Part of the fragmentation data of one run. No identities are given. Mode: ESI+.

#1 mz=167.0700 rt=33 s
84.960:90 99.008:25 107.049:25 111.038:25 120.081:999 121.084:151 123.049:35 124.048:35 125.085:26 131.051:38 140.002:23 149.060:99 150.063:33 167.068:268

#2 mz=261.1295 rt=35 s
124.001:110 125.079:89 127.034:76 129.012:86 133.106:79 149.018:76 155.031:117 176.063:89 176.114:82 225.074:79 233.067:100 242.182:76 244.081:134 261.130:999

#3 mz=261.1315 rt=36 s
109.102:77 116.069:96 123.033:63 126.055:65 130.090:63 132.099:117 172.080:70 187.072:72 196.971:75 203.148:70 240.097:98 242.151:119 252.108:82 261.131:999

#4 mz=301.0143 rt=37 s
99.090:46 175.117:42 185.081:148 186.090:227 187.091:67 192.004:38 204.035:65 221.058:999 222.061:165 223.053:272 272.090:38 299.111:76 299.149:93 301.016:212

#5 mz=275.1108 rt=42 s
117.041:71 122.104:63 138.050:56 142.990:50 143.122:54 156.108:56 167.027:56 192.031:54 193.986:67 197.127:56 217.101:80 231.020:65 233.021:71 275.109:999

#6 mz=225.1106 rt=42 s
103.054:82 108.045:79 126.062:136 134.059:79 139.041:109 157.990:76 166.144:85 166.959:79 181.105:82 204.051:130 206.080:148 212.004:106 221.044:94 225.110:999

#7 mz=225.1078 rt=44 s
132.081:406 133.114:627 137.052:440 143.067:559 149.064:745 152.064:627 154.058:575 164.107:440 167.070:999 179.079:406 189.107:440 191.027:423 197.040:559 207.081:762

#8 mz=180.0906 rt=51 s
93.066:73 118.042:115 127.051:82 136.085:109 143.107:67 146.042:112 146.065:146 155.977:76 157.017:67 162.074:213 170.056:70 171.085:999 173.082:88 180.093:446

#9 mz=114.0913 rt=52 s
86.068:35 114.091:999

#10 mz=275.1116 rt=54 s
100.960:47 136.047:82 139.075:55 144.045:71 153.024:45 159.010:88 167.083:49 176.084:57 179.045:112 207.065:84 217.070:65 217.102:80 230.043:47 275.107:999

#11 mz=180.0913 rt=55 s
118.047:588 125.096:196 134.036:205 134.094:233 135.078:271 139.009:327 144.061:327 155.040:205 161.074:318 162.086:439 171.086:784 171.209:261 171.785:364 180.090:999

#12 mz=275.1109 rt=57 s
81.034:32 99.941:32 117.076:28 139.053:32 158.994:39 167.075:46 181.031:28 217.105:59 221.119:28 223.100:28 231.061:32 232.134:28 259.130:76 275.111:999

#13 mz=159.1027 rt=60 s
81.072:185 84.049:40 95.039:42 95.089:40 97.066:272 99.053:47 99.077:45 113.094:45 123.081:74 128.947:44 137.020:49 140.083:49 141.091:999 142.088:60

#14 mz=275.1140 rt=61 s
99.045:500 110.062:592 137.095:370 151.098:500 157.109:463 165.056:426 179.106:370 195.012:444 217.098:999 221.055:500 228.086:463 230.070:370 233.102:407 259.103:685

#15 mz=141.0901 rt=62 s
81.069:43 95.087:67 97.064:999 98.069:48 100.991:40 113.095:149 118.047:44 122.058:59 123.081:61 126.044:50 127.051:36 130.965:43 139.062:39 141.091:644

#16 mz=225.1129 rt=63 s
89.058:64 96.089:64 131.087:61 136.073:70 141.094:64 145.018:81 147.081:55 152.072:58 171.072:107 177.087:96 180.068:101 200.029:58 203.054:93 225.109:999

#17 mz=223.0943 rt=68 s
89.060:62 99.042:36 109.067:44 119.085:44 125.074:39 134.090:55 144.002:52 160.045:46 166.123:41 178.072:44 183.061:46 189.045:42 194.046:49 223.095:999

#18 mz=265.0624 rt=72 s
113.966:933 155.033:733 162.103:688 177.007:933 187.111:755 192.068:622 205.047:999 211.015:644 216.090:866 234.057:688 244.061:644 247.096:666 263.092:999 263.132:622

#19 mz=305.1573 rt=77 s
151.116:65 153.092:58 159.114:62 161.079:74 189.007:60 190.122:58 220.094:65 225.120:72 231.058:99 241.085:62 269.103:72 289.120:58 303.141:97 305.159:999

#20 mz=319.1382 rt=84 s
98.979:85 108.997:79 137.062:85 139.048:95 170.994:98 200.083:92 236.269:131 255.122:75 282.051:118 291.184:82 303.100:95 303.138:144 304.144:124 319.134:999

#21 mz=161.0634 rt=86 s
93.036:93 126.961:58 138.044:148 139.054:164 143.038:139 147.048:380 147.077:58 148.058:71 159.100:55 161.066:999

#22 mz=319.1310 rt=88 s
87.043:419 135.077:548 145.054:403 173.133:403 180.038:467 191.002:580 209.080:387 223.041:483 232.030:419 243.019:435 261.126:999 265.061:467 266.073:419 303.132:773

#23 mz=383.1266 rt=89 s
90.976:155 177.089:155 183.078:169 190.088:239 223.094:999 224.094:204 225.068:155 252.051:176 254.112:169 257.061:155 277.009:155 283.163:232 321.191:211 367.072:190

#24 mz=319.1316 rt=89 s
131.068:95 159.051:83 163.961:69 175.111:63 181.076:69 187.093:72 199.072:69 216.085:72 220.059:89 261.135:140 262.165:75 263.149:66 303.142:98 319.135:999

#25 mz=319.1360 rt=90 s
97.066:97 133.079:118 157.051:187 219.101:94 234.122:90 253.304:97 265.089:104 267.188:90 271.085:87 284.146:87 300.180:90 301.234:111 303.139:305 319.138:999

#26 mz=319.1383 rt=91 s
100.941:71 146.075:57 150.064:65 152.045:60 154.153:98 201.055:90 204.035:76 227.095:93 236.921:65 275.114:98 300.177:71 301.083:82 303.142:104 319.136:999

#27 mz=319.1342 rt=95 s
84.075:121 146.024:99 165.017:73 171.036:80 174.964:83 182.058:73 252.915:109 261.134:147 275.108:73 287.044:83 291.167:115 303.144:249 317.164:83 319.136:999

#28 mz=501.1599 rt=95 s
128.995:66 206.105:77 239.097:75 247.868:75 258.070:75 299.137:131 300.155:90 321.124:68 326.670:84 393.136:88 413.255:70 471.112:72 499.133:147 501.156:999

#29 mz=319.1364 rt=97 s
111.084:77 153.088:60 155.001:54 167.109:58 203.027:56 261.039:54 261.136:83 281.104:70 285.064:68 291.230:66 300.157:54 303.139:267 313.061:54 319.138:999

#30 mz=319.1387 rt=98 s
121.067:46 123.082:40 145.116:50 151.047:43 173.015:56 195.030:54 207.058:67 261.133:83 262.131:48 269.067:46 303.049:61 303.144:69 305.101:43 319.137:999

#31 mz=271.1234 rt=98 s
131.047:301 139.079:361 156.083:602 165.069:325 167.111:361 169.063:301 170.061:313 184.083:445 186.056:385 210.049:421 213.068:626 228.113:999 235.131:289 253.167:421

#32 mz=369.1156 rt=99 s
86.099:137 157.043:90 183.060:108 207.061:160 215.061:96 223.099:125 225.067:99 233.074:117 257.158:102 277.096:143 321.122:999 322.131:221 367.211:140 369.120:979

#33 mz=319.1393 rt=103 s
113.105:34 178.997:49 182.063:66 203.141:40 231.098:34 233.076:34 245.067:42 261.133:133 265.092:41 274.066:59 300.173:44 303.141:47 317.133:47 319.137:999

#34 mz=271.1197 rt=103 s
135.115:90 139.074:74 158.100:87 173.047:74 185.073:81 192.053:109 195.105:121 201.041:102 212.069:195 228.111:267 229.096:96 237.131:87 261.049:115 271.121:999

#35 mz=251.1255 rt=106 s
96.050:64 123.075:59 134.945:76 167.067:59 183.069:53 191.110:112 195.033:70 195.127:90 197.113:62 201.047:73 228.050:67 231.067:56 249.071:106 251.128:999

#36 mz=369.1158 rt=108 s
151.039:110 175.045:117 207.059:149 221.073:130 227.121:208 251.073:240 267.099:117 272.080:104 321.119:156 322.126:110 353.422:114 367.139:123 367.215:130 369.112:999

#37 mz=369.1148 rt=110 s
107.087:76 131.952:71 154.059:71 167.073:120 180.039:79 197.108:82 209.081:102 217.037:87 226.160:127 228.068:92 305.085:105 321.127:102 367.209:115 369.118:999

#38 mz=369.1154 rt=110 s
144.076:70 158.116:52 167.070:86 185.082:70 209.073:97 216.042:72 227.001:54 246.100:64 247.082:70 257.105:60 261.066:56 290.111:56 325.084:68 369.118:999

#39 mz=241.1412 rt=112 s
85.036:95 102.086:78 134.025:98 155.973:95 165.095:127 177.095:82 179.149:88 180.036:101 184.074:88 191.032:91 201.061:88 207.099:108 231.054:98 241.142:999

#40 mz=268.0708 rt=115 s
122.059:490 128.986:716 129.078:547 132.960:584 136.047:528 171.027:509 181.085:490 183.102:528 193.058:547 195.064:490 209.072:999 237.028:679 249.109:528 253.173:509

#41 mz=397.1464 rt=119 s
167.074:116 203.108:69 211.049:63 211.102:65 235.095:162 249.310:81 253.077:69 268.066:146 282.105:59 290.112:65 352.111:79 388.139:69 395.151:97 397.143:999

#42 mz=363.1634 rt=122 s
149.098:23 150.101:20 161.067:23 167.074:57 191.066:23 209.077:20 233.086:25 277.159:25 305.160:95 306.158:25 314.124:20 317.092:23 347.171:26 363.162:999

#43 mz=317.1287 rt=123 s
137.057:148 166.064:139 167.072:240 182.058:864 194.058:300 197.082:999 198.077:182 209.082:973 227.091:221 228.098:163 251.090:178 263.091:193 281.102:515 282.099:126

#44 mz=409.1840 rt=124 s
189.020:52 207.061:88 209.084:60 248.155:45 263.129:40 278.083:38 305.086:44 312.147:56 365.154:272 366.143:39 390.166:52 391.192:123 407.194:93 409.183:999

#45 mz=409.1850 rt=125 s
133.084:56 169.062:45 189.043:71 223.093:115 242.087:45 251.089:46 261.062:57 321.080:63 365.147:406 366.152:55 391.196:161 392.192:46 407.186:67 409.184:999

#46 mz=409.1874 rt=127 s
177.151:31 181.087:34 209.080:93 224.100:32 225.108:70 233.047:30 241.136:30 339.177:31 365.144:39 368.226:57 391.193:239 393.198:49 407.183:225 409.190:999

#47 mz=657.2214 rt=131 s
81.075:51 156.012:397 170.975:44 193.124:44 211.096:45 271.033:999 272.034:123 273.027:132 319.660:46 325.163:57 397.188:57 409.186:69 539.974:47 621.190:45

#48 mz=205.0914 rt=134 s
100.994:29 126.043:33 128.999:20 131.050:22 139.053:53 149.095:35 161.065:231 163.029:59 164.215:20 181.036:27 183.078:192 184.084:19 189.045:20 205.091:999

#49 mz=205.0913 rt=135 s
117.073:20 119.005:17 123.080:18 126.043:52 133.068:18 139.051:23 145.019:42 152.062:31 161.068:138 161.106:18 163.027:18 183.079:150 189.055:31 205.091:999

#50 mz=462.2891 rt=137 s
89.060:280 101.059:74 133.087:179 145.084:55 153.128:140 177.113:61 237.087:87 251.146:64 283.173:78 443.257:57 445.266:999 446.263:191 460.238:68 462.284:84

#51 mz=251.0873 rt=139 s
95.089:576 118.044:694 131.057:728 136.052:440 151.078:457 165.091:508 175.077:440 178.057:677 180.028:440 191.104:508 193.062:508 197.064:508 223.039:457 251.088:999

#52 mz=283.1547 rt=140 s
111.044:226 154.082:137 171.103:132 172.060:141 187.072:158 203.110:145 207.099:235 224.136:145 225.101:196 225.145:132 247.130:299 265.141:999 267.176:214 273.134:149

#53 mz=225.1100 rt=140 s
97.068:76 122.102:79 123.080:91 135.117:85 138.127:70 161.131:70 165.108:79 177.043:112 189.129:124 191.106:70 207.141:151 209.141:85 215.094:82 225.107:999

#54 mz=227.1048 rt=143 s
95.090:26 99.043:50 139.052:41 139.112:36 151.115:42 161.068:52 171.026:22 174.078:34 183.077:139 189.043:25 205.090:200 209.046:25 210.155:33 227.103:999

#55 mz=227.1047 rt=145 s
83.084:24 91.056:23 99.081:32 107.087:32 119.087:30 127.088:25 161.064:106 174.077:40 183.078:78 189.037:25 205.091:172 208.053:31 209.154:76 227.103:999

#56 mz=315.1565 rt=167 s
89.061:53 139.048:35 152.059:50 189.043:54 196.086:38 207.054:48 218.098:36 227.108:43 233.070:129 251.085:42 277.100:53 293.146:106 297.135:44 315.157:999

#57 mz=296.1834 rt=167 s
80.055:270 89.060:999 102.068:358 124.080:437 133.086:871 135.081:124 152.040:84 155.097:148 164.103:108 168.107:90 177.113:215 237.090:90 265.165:155 279.136:131

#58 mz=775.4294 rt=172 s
133.086:11 754.448:9 755.454:6 771.478:19 772.484:14 775.429:999

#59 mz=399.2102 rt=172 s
89.060:49 133.087:26 177.113:14 305.155:15 349.186:16 374.689:22 388.219:33 388.730:10 393.206:16 396.203:14 396.703:231 397.205:87 397.710:13 399.210:999

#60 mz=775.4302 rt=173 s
133.085:6 754.450:7 771.482:22 772.479:11 775.429:999
